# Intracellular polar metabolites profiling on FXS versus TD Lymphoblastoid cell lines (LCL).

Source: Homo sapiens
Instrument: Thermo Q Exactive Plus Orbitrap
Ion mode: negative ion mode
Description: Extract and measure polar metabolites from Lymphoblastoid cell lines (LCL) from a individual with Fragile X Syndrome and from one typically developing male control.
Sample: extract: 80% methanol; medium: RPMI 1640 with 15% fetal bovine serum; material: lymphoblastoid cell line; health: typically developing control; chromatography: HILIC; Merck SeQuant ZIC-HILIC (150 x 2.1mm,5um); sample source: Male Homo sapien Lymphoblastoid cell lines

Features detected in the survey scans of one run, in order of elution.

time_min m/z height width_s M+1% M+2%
7.47 154.915 6.7e4 12 - -
7.47 247.041 6.6e4 23 - -
7.47 145.086 6.2e4 20 - -
7.47 268.902 4.7e4 19 - -
7.47 320.093 1.2e5 9 13 -
7.49 112.984 2.8e5 7 - -
7.49 96.965 1.1e5 9 - -
7.49 174.946 9.9e4 13 - -
7.49 197.957 8.4e4 10 - -
7.49 199.001 4.8e4 7 - -
7.49 234.921 6.0e4 17 - -
7.51 78.958 3.9e5 13 - -
7.51 306.077 2.4e5 16 - -
7.51 286.880 1.8e5 12 - -
7.51 346.891 1.2e5 14 - -
7.51 99.969 9.9e4 16 - -
7.51 134.942 9.7e4 13 - -
7.51 80.974 8.1e4 12 - -
7.51 178.858 7.8e4 22 - -
7.51 231.088 6.9e4 18 - -
7.51 217.072 6.6e4 6 - -
7.51 154.880 5.8e4 14 - -
7.51 185.046 5.4e4 6 - -
7.51 363.972 4.9e4 19 - -
7.51 126.019 4.4e4 7 - -
7.51 442.867 4.1e4 14 - -
7.54 146.866 3.2e5 12 - -
7.54 239.115 1.0e5 9 7 -
7.54 174.860 7.9e4 22 - -
7.54 328.169 6.9e4 27 - -
7.54 252.066 5.9e4 9 - -
7.54 110.898 5.8e4 14 - -
7.54 170.846 5.5e4 9 - -
7.54 268.914 4.9e4 12 - -
7.54 284.775 4.7e4 14 - -
7.54 100.970 4.7e4 13 - -
7.54 251.945 4.0e4 12 - -
7.56 144.869 3.4e5 12 - -
7.56 198.954 3.0e5 14 - -
7.56 148.863 1.1e5 12 - -
7.56 72.942 9.7e4 12 - -
7.56 70.945 9.0e4 9 - -
7.56 125.000 9.0e4 10 - -
7.56 108.901 8.3e4 12 - -
7.56 292.892 6.9e4 16 - -
7.56 186.841 5.8e4 7 - -
7.56 221.067 4.1e4 4 - -
7.56 239.069 4.0e4 7 - -
7.59 326.065 3.1e5 10 11 36
7.59 132.945 2.5e5 14 - -
7.59 192.889 1.6e5 13 - -
7.59 321.050 1.4e5 9 10 -
7.59 258.921 1.1e5 14 - -
7.59 288.877 1.0e5 10 - -
7.59 276.932 9.4e4 16 - -
7.59 172.028 7.4e4 9 - -
7.59 370.869 6.3e4 17 - -
7.59 234.931 6.3e4 13 - -
7.59 254.939 6.1e4 14 - -
7.59 304.016 5.8e4 19 - -
7.59 168.849 5.2e4 6 - -
7.59 245.126 5.6e4 10 - -
7.59 336.899 5.5e4 15 - -
7.61 172.062 3.1e5 10 - -
7.61 202.073 3.1e5 10 - -
7.61 144.056 3.0e5 10 - -
7.61 173.082 2.9e5 12 - -
7.61 216.089 2.9e5 10 - -
7.61 146.035 2.8e5 10 - -
7.61 119.024 2.3e5 10 - -
7.61 190.073 2.3e5 6 - -
7.61 214.073 2.1e5 6 - -
7.61 200.094 2.1e5 9 - -
7.61 116.024 2.0e5 9 - -
7.61 225.089 2.0e5 3 - -
7.61 210.078 1.9e5 9 - -
7.61 183.067 1.9e5 7 - -
7.61 330.919 1.8e5 17 33 41
7.61 164.046 1.8e5 10 - -
7.61 204.089 1.8e5 7 - -
7.61 169.097 1.8e5 17 - -
7.61 120.019 1.8e5 7 - -
7.61 146.071 1.7e5 9 - -
7.61 228.089 1.7e5 7 - -
7.61 176.056 1.7e5 7 - -
7.61 138.030 1.7e5 10 - -
7.61 212.094 1.7e5 9 - -
7.61 213.089 1.6e5 9 - -
7.61 191.057 1.6e5 10 - -
7.61 174.078 1.6e5 9 - -
7.61 188.057 1.6e5 9 - -
7.61 252.942 1.5e5 13 - -
7.61 152.046 1.4e5 12 - -
7.61 150.885 1.4e5 9 - -
7.61 174.066 1.4e5 7 - -
7.61 160.062 1.3e5 7 - -
7.61 255.100 1.3e5 3 - -
7.61 178.061 1.3e5 9 - -
7.61 140.046 1.3e5 13 - -
7.61 146.054 1.2e5 4 - -
7.61 203.093 1.2e5 7 - -
7.61 193.073 1.2e5 10 - -
7.61 135.055 1.2e5 13 - -
7.61 243.100 1.1e5 3 - -
7.61 162.078 1.1e5 9 - -
7.61 151.062 1.1e5 12 - -
7.61 156.056 1.1e5 9 - -
7.61 229.084 1.1e5 5 - -
7.61 232.084 1.1e5 5 - -
7.61 211.073 1.1e5 7 - -
7.61 226.073 1.1e5 3 - -
7.61 108.038 1.1e5 10 - -
7.61 196.064 1.0e5 17 - -
7.61 159.030 1.0e5 7 - -
7.61 149.035 9.8e4 7 - -
7.61 239.105 9.7e4 10 - -
7.61 199.062 9.4e4 7 - -
7.61 176.046 9.4e4 10 - -
7.61 199.073 8.7e4 7 - -
7.61 227.070 8.5e4 4 - -
7.61 177.041 8.4e4 7 - -
7.61 242.104 8.1e4 22 - -
7.61 218.104 8.1e4 7 - -
7.61 135.067 7.7e4 7 - -
7.61 223.074 7.5e4 4 - -
7.61 194.058 7.4e4 9 - -
7.61 311.912 7.3e4 17 - -
7.61 224.094 7.3e4 9 - -
7.61 225.055 6.8e4 4 - -
7.61 267.100 6.7e4 4 - -
7.61 162.030 6.3e4 9 - -
7.61 294.111 6.1e4 4 - -
7.61 266.116 6.0e4 4 - -
7.61 241.121 5.8e4 4 - -
7.61 228.064 5.6e4 6 - -
7.61 229.050 5.2e4 4 - -
7.61 242.068 5.2e4 4 - -
7.61 231.099 5.1e4 9 - -
7.61 234.099 5.0e4 4 - -
7.61 259.095 4.7e4 16 - -
7.61 235.074 4.7e4 6 - -
7.61 240.100 4.6e4 7 - -
7.61 262.784 4.4e4 16 - -
7.61 270.111 4.3e4 4 - -
7.61 238.085 4.1e4 6 - -
7.61 280.104 1.0e5 9 10 -
7.61 310.902 9.2e4 17 - -
7.61 306.013 4.0e4 19 - -
7.63 377.086 4.1e5 17 10 33
7.63 155.910 3.7e5 7 - -
7.63 157.907 2.9e5 6 - -
7.63 288.909 2.8e5 6 - -
7.63 312.909 2.3e5 16 29 36
7.63 117.018 2.0e5 47 - -
7.63 318.011 1.5e5 4 - -
7.63 250.093 1.5e5 9 - -
7.63 180.859 1.3e5 22 - -
7.63 287.912 9.9e4 6 - -
7.63 230.105 8.3e4 7 - -
7.63 161.841 8.3e4 25 - -
7.63 233.924 7.5e4 19 - -
7.63 210.842 7.4e4 19 - -
7.63 105.018 7.0e4 14 - -
7.63 138.859 6.4e4 10 - -
7.63 137.023 6.2e4 30 - -
7.63 246.100 6.0e4 12 - -
7.63 211.931 5.9e4 6 - -
7.63 116.003 5.7e4 7 - -
7.63 360.088 5.5e4 9 - -
7.63 179.860 5.4e4 14 - -
7.63 271.095 5.3e4 6 - -
7.63 246.807 4.5e4 3 - -
7.63 364.119 4.3e4 13 - -
7.63 329.923 4.2e4 17 - -
7.63 221.067 4.1e4 4 - -
7.63 326.760 4.1e4 16 - -
7.64 361.008 2.1e5 4 18 -
7.64 282.034 1.3e5 6 - -
7.64 360.011 5.2e4 6 - -
7.64 438.985 4.7e4 4 - -
7.66 136.862 3.5e5 40 - -
7.66 136.891 1.8e5 33 - -
7.66 152.871 1.7e5 7 - -
7.66 154.868 1.1e5 27 - -
7.66 82.953 1.1e5 12 - -
7.66 239.077 8.5e4 6 - -
7.66 74.961 8.5e4 33 - -
7.66 241.029 4.1e4 6 - -
7.68 199.804 4.0e5 13 - -
7.68 170.832 1.9e5 13 - -
7.68 172.829 1.5e5 9 - -
7.68 173.828 1.3e5 6 - -
7.68 88.003 1.3e5 32 - -
7.68 201.802 1.1e5 10 - -
7.68 135.894 6.9e4 7 - -
7.68 199.133 6.2e4 33 - -
7.68 256.060 5.0e4 17 - -
7.68 213.113 4.9e4 12 - -
7.68 141.055 4.4e4 6 - -
7.68 181.086 4.4e4 9 - -
7.68 167.107 4.2e4 19 - -
7.71 168.835 1.3e5 13 - -
7.71 195.138 7.5e4 60 - -
7.71 172.105 4.7e4 26 - -
7.73 115.039 3.2e5 36 - -
7.73 213.015 1.2e5 26 - -
7.73 159.102 1.0e5 16 - -
7.73 99.007 8.2e4 32 - -
7.73 102.018 7.0e4 26 - -
7.73 144.066 6.3e4 32 - -
7.73 167.071 6.2e4 16 - -
7.73 156.066 5.2e4 24 - -
7.74 255.822 6.6e4 9 - -
7.74 257.819 6.2e4 8 - -
7.75 211.001 1.6e5 12 - -
7.75 122.028 5.5e4 7 - -
7.78 111.055 1.3e5 20 - -
7.78 176.009 1.1e5 9 - -
7.78 138.030 9.3e4 6 - -
7.78 145.086 8.3e4 36 - -
7.78 665.122 6.2e4 11 - -
7.78 183.138 5.1e4 9 - -
7.78 331.556 5.0e4 10 - -
7.80 80.010 6.3e4 30 - -
7.80 141.127 6.0e4 29 - -
7.80 127.039 5.3e4 12 - -
7.81 664.119 2.4e5 11 - -
7.83 129.018 2.7e5 16 - -
7.83 142.050 2.1e5 37 - -
7.83 347.075 1.1e5 16 11 -
7.83 89.026 8.2e4 7 - -
7.83 369.121 8.2e4 27 26 -
7.83 151.039 4.8e4 22 - -
7.83 151.076 4.6e4 6 - -
7.83 271.091 4.4e4 9 - -
7.83 158.081 4.4e4 10 - -
7.83 686.100 4.3e4 9 17 -
7.83 185.111 4.0e4 6 - -
7.83 298.115 3.7e5 11 11 -
7.83 223.024 1.2e5 10 6 -
7.85 188.009 1.1e5 13 - -
7.85 188.020 8.9e4 9 - -
7.87 147.067 4.2e5 6 - -
7.87 189.077 3.9e5 6 - -
7.87 110.035 3.9e5 11 - -
7.87 108.019 3.8e5 11 - -
7.87 123.055 3.8e5 7 - -
7.87 90.008 3.8e5 6 - -
7.87 162.066 3.8e5 6 - -
7.87 93.008 3.5e5 6 - -
7.87 81.044 3.5e5 20 - -
7.87 172.062 3.4e5 6 - -
7.87 187.061 3.2e5 13 - -
7.87 177.077 3.1e5 7 - -
7.87 149.046 3.0e5 7 - -
7.87 198.078 3.0e5 6 - -
7.87 137.035 2.9e5 13 - -
7.87 202.073 2.7e5 6 - -
7.87 160.051 2.7e5 6 - -
7.87 146.071 2.4e5 6 - -
7.87 138.066 2.4e5 10 - -
7.87 144.056 2.3e5 6 - -
7.87 184.062 2.3e5 6 - -
7.87 146.035 2.1e5 6 - -
7.87 214.073 2.0e5 6 - -
7.87 201.078 2.0e5 6 - -
7.87 116.024 1.9e5 6 - -
7.87 164.046 1.9e5 6 - -
7.87 190.073 1.9e5 6 - -
7.87 185.082 1.8e5 27 - -
7.87 200.094 1.8e5 6 - -
7.87 119.024 1.8e5 10 - -
7.87 160.062 1.7e5 6 - -
7.87 134.071 1.7e5 10 - -
7.87 139.050 1.7e5 7 - -
7.87 210.078 1.7e5 6 - -
7.87 108.055 1.6e5 6 - -
7.87 116.034 1.6e5 39 - -
7.87 133.040 1.6e5 7 - -
7.87 166.061 1.6e5 6 - -
7.87 123.019 1.6e5 7 - -
7.87 228.089 1.6e5 5 - -
7.87 203.093 1.6e5 6 - -
7.87 120.019 1.6e5 6 - -
7.87 147.030 1.4e5 4 - -
7.87 161.082 1.4e5 6 - -
7.87 162.077 1.4e5 7 - -
7.87 140.046 1.4e5 10 - -
7.87 245.043 1.4e5 11 - -
7.87 135.067 1.4e5 6 - -
7.87 183.067 1.3e5 7 - -
7.87 212.094 1.3e5 7 - -
7.87 191.093 1.2e5 6 - -
7.87 174.078 1.2e5 6 - -
7.87 237.089 1.2e5 5 - -
7.87 205.072 1.2e5 13 - -
7.87 177.041 1.2e5 7 - -
7.87 215.092 1.1e5 14 - -
7.87 196.062 1.1e5 4 - -
7.87 135.055 1.1e5 11 - -
7.87 217.072 1.1e5 10 - -
7.87 151.050 1.1e5 7 - -
7.87 151.062 1.0e5 6 - -
7.87 127.014 8.9e4 39 - -
7.87 170.046 8.6e4 4 - -
7.87 213.078 8.2e4 6 - -
7.87 169.123 7.8e4 51 - -
7.87 155.035 7.0e4 7 - -
7.87 253.085 6.9e4 6 - -
7.87 240.089 6.9e4 6 - -
7.87 230.068 6.7e4 6 - -
7.87 126.019 6.4e4 22 - -
7.87 126.030 6.2e4 13 - -
7.87 155.045 5.7e4 16 - -
7.87 215.068 5.6e4 9 - -
7.87 269.116 5.3e4 6 - -
7.87 222.078 5.0e4 4 - -
7.87 227.069 4.5e4 9 - -
7.87 125.060 4.5e4 22 - -
7.87 141.066 4.5e4 7 - -
7.87 125.899 4.4e4 13 - -
7.87 249.090 4.3e4 4 - -
7.88 247.041 4.0e4 11 - -
7.90 82.040 4.0e5 24 - -
7.90 152.045 2.0e5 6 - -
7.90 165.077 1.3e5 7 - -
7.90 84.019 1.3e5 6 - -
7.90 76.003 1.1e5 10 - -
7.90 119.060 1.1e5 7 - -
7.90 72.992 1.0e5 29 - -
7.90 100.003 9.0e4 33 - -
7.90 167.057 8.6e4 11 - -
7.90 170.043 7.6e4 9 - -
7.90 215.056 7.0e4 6 - -
7.90 211.082 6.2e4 9 - -
7.90 257.116 6.1e4 6 - -
7.90 251.105 6.0e4 6 - -
7.90 226.048 5.6e4 11 - -
7.90 246.100 5.6e4 6 - -
7.90 144.110 5.4e4 14 - -
7.90 76.987 5.1e4 6 - -
7.90 93.045 5.1e4 11 - -
7.90 283.091 4.9e4 9 - -
7.90 156.110 4.6e4 24 - -
7.90 282.111 4.1e4 6 - -
7.90 366.109 3.0e5 19 - -
7.90 256.096 1.6e5 10 7 -
7.90 242.080 1.1e5 11 7 -
7.90 387.166 4.4e4 9 - -
7.92 197.022 1.4e5 10 - -
7.92 292.073 7.6e4 10 7 25
7.92 133.991 6.9e4 29 - -
7.92 141.979 5.9e4 16 - -
7.92 283.103 5.2e4 9 - -
7.92 155.070 5.1e4 29 - -
7.92 334.126 4.5e4 11 - -
7.95 302.101 8.4e4 10 - -
7.97 131.035 3.9e5 6 - -
7.97 112.050 1.9e5 34 - -
7.97 119.034 1.7e5 30 - -
7.97 89.042 1.5e5 13 - -
7.97 213.089 8.8e4 6 - -
7.97 146.054 6.7e4 6 - -
7.97 211.073 6.4e4 6 - -
7.97 247.059 6.4e4 11 - -
7.97 204.089 6.4e4 6 - -
7.97 115.014 5.9e4 6 - -
7.97 131.090 5.8e4 6 - -
7.97 174.067 5.3e4 6 - -
7.97 172.957 4.8e4 6 - -
7.99 382.551 9.3e4 10 28 -
7.99 83.012 6.7e4 53 - -
7.99 193.073 5.3e4 6 - -
7.99 378.089 4.0e4 17 - -
8.00 293.011 6.3e4 27 - -
8.00 547.170 5.5e4 10 20 -
8.02 242.052 2.0e5 21 - -
8.02 79.956 1.1e5 4 - -
8.02 116.927 8.8e4 26 - -
8.02 97.028 7.2e4 59 - -
8.02 203.020 7.1e4 6 - -
8.02 181.028 6.5e4 11 - -
8.02 359.120 6.1e4 8 - -
8.02 126.055 5.7e4 10 - -
8.02 170.046 5.4e4 11 - -
8.02 94.992 4.3e4 10 - -
8.02 307.115 3.5e5 10 - -
8.02 421.066 8.3e4 10 18 -
8.02 368.038 4.0e4 9 - -
8.02 348.107 4.0e4 9 - -
8.04 71.012 3.6e5 26 - -
8.04 143.034 1.7e5 34 - -
8.04 181.965 7.9e4 7 - -
8.04 225.061 5.7e4 8 - -
8.04 138.981 5.1e4 9 - -
8.05 288.076 1.4e5 8 - -
8.07 87.044 2.7e5 34 - -
8.07 113.060 9.8e4 36 - -
8.07 335.096 7.9e4 10 33 -
8.07 201.040 5.0e4 9 - -
